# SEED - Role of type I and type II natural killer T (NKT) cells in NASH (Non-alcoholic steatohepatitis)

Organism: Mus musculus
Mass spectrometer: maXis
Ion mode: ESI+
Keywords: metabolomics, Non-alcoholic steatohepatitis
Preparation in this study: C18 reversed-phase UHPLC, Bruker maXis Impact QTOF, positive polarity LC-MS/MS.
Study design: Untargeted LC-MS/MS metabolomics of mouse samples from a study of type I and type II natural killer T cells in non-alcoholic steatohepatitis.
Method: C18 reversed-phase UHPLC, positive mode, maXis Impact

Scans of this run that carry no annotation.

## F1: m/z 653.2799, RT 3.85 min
129.103	4
164.070	9
166.085	7
287.140	11
311.138	37
312.144	14
313.120	6
313.152	7
337.118	25
338.127	11
339.135	9
452.217	100
453.223	31
454.221	5
478.197	13
496.207	4
635.271	9
636.269	4

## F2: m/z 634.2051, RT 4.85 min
136.074	3
337.116	5
339.130	5
371.160	3
462.194	3
502.257	3
518.224	6
519.232	3
520.279	4
522.253	3
534.224	10
535.220	5
536.235	100
537.240	36
538.233	12
552.227	3
554.238	5
603.282	3

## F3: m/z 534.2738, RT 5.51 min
144.102	7
411.222	5
429.232	20
430.231	5
445.226	5
447.242	59
448.244	23
449.247	6
463.240	10
465.252	100
466.257	31
481.249	7
483.262	19
484.263	4
493.252	7
511.260	22
512.260	8
531.364	4

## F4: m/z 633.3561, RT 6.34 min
85.029	11
93.068	5
106.074	4
107.088	4
117.071	5
121.102	5
130.087	10
131.087	5
133.103	7
144.102	12
145.102	6
164.036	5
183.065	6
184.075	4
274.115	4
411.257	6
536.235	13
633.359	100

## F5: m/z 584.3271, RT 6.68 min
104.107	21
146.061	10
174.054	22
184.074	19
192.067	20
325.133	14
355.259	16
479.286	32
480.289	11
497.292	75
498.296	34
515.305	100
516.311	32
533.316	50
534.321	15
543.297	28
561.311	49
562.313	13

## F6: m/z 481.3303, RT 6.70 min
306.278	11
478.323	5
479.310	5
481.327	100

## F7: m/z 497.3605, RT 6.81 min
109.102	7
111.081	4
121.100	4
135.117	5
147.118	4
150.135	4
161.132	5
163.149	11
184.070	6
187.146	5
189.163	7
201.162	7
205.160	4
399.325	4
439.357	4
457.377	4
495.311	8
497.362	100

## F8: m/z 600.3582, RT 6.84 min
559.334	13
560.337	4
575.325	2
577.343	100
578.347	35
579.348	8
595.351	14
596.354	6
597.361	2

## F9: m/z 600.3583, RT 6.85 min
559.334	21
560.338	4
575.332	5
577.271	5
577.342	100
578.343	38
579.348	8
580.349	2
595.352	21
596.351	6

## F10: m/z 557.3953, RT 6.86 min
497.284	3
497.361	100
498.363	27
499.360	5

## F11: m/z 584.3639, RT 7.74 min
279.232	5
543.339	18
544.339	7
561.347	100
562.351	33
563.357	8
579.357	20
580.360	7

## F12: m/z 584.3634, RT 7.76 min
279.232	4
543.338	15
544.343	7
561.347	100
562.350	33
563.358	7
579.356	14
580.360	4
581.369	2

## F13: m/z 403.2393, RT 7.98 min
173.085	16
174.091	43
188.107	76
189.111	16
202.120	26
213.114	45
214.123	20
216.139	19
228.139	60
229.141	16
345.162	22
347.176	18
359.177	17
373.192	100
374.193	25
387.210	25
388.214	41
403.238	64

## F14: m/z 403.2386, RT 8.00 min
174.090	58
187.099	21
188.107	96
189.113	18
202.122	43
213.115	30
214.121	16
216.139	21
228.139	85
332.151	16
345.161	21
347.174	21
359.175	17
373.192	100
374.196	31
387.211	26
388.215	36
403.240	69

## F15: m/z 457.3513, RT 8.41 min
165.091	11
205.120	7
457.351	100

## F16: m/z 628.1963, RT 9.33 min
223.064	63
224.063	16
225.043	25
266.999	16
281.050	17
285.009	40
286.007	8
297.082	7
299.062	46
300.061	14
341.019	13
355.070	100
356.071	38
357.067	19
359.027	19
371.102	18
373.096	7
429.086	8

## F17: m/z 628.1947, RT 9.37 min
73.048	11
149.045	11
207.034	9
223.065	50
224.063	13
225.043	21
267.001	11
281.054	22
285.011	36
286.009	8
299.061	48
300.063	10
301.061	9
355.070	100
356.073	29
357.073	24
359.030	21
371.098	28

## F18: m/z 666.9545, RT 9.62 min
87.044	100
200.119	45
646.423	60
663.448	46

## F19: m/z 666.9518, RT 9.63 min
87.046	100
664.423	51

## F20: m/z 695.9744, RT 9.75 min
87.044	100
117.089	31
145.090	25
417.247	29
675.448	44

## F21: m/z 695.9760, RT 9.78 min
87.045	100
203.129	47
675.455	43

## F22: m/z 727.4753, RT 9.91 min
87.044	12
200.119	4
319.210	3
704.469	3
704.968	4
725.838	5
727.474	100

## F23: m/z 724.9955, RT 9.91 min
87.044	100
203.130	48
231.916	23
261.169	41
704.475	20
704.984	23
721.493	22

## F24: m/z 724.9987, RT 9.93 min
87.045	100
88.049	25
200.120	26
359.207	17
704.468	27

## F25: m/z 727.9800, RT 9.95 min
87.045	20
704.476	8
725.494	6
725.831	8
727.977	100

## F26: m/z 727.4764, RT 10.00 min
87.044	24
725.483	6
727.474	100

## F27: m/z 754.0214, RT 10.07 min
87.045	100
203.129	16
261.171	18
733.502	20
752.493	19

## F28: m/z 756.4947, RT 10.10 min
87.044	13
88.051	3
145.086	4
203.127	5
261.167	3
417.239	3
733.504	3
734.991	2
756.498	100

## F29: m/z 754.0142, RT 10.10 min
87.045	100
88.049	17
175.136	25
200.125	19
203.127	34
233.176	17
359.202	16
733.482	26

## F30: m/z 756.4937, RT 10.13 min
87.045	27
203.128	3
733.497	3
756.496	100
